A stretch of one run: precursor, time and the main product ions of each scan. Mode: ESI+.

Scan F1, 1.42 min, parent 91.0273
79.0200 100
83.7667 6
88.0235 63

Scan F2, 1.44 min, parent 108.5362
87.0005 26
89.5131 8
96.0121 16
97.5138 27
98.5129 100
98.5570 7
98.9877 8
99.6553 13
100.3053 10
101.3132 15

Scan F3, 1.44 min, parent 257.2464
83.0497 67
108.0898 44
111.0780 43
167.1046 45
196.1379 50
205.1280 42
214.8146 47
234.0702 47
238.2242 35
257.2431 100

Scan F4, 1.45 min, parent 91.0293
79.0154 100
88.0224 66

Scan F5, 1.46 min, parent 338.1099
147.0755 69
165.0858 60
195.0009 67
222.1218 65
224.0874 57
259.0296 57
276.1119 55
311.1970 52
316.1612 66
338.1122 100

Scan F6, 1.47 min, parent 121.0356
75.0133 51
79.0174 100
80.9419 14
84.9642 28
88.0204 40
96.9944 30
97.0276 42
99.0114 38
102.9687 30
111.0508 40

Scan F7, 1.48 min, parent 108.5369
87.0040 100
96.0119 71
98.0129 29
98.8531 33

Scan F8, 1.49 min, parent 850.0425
82.0238 24
321.9448 24
500.9305 23
504.4560 26
675.9612 25
693.9922 21
807.9970 100
808.9765 23
809.0176 31
850.0425 21

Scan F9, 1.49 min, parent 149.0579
84.9608 94
88.0091 77
112.9545 45
117.9458 62
126.0399 95
132.0039 80
149.0547 100

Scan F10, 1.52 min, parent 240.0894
85.1167 67
105.0323 60
109.0965 41
154.0018 47
159.9692 42
163.0792 48
181.0471 36
181.0872 68
197.1163 45
240.0889 100

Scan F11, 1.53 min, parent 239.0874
85.1020 42
105.0344 19
133.1062 36
163.0730 27
193.9309 21
217.0463 33
218.1283 43
223.1242 29
235.0562 29
239.0868 100

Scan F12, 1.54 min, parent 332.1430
105.0344 78
118.9976 36
143.9057 44
149.0618 100
273.0057 21
287.1368 30
288.1449 27
291.0135 29
311.0578 36
315.1919 41

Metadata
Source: Homo sapiens
Acquired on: maXis
Material: skin swab, pinky finger
Extract: ethanol-water (1:1)
Method: C18 reverse phase, ESI positive, maXis Impact HD
Study: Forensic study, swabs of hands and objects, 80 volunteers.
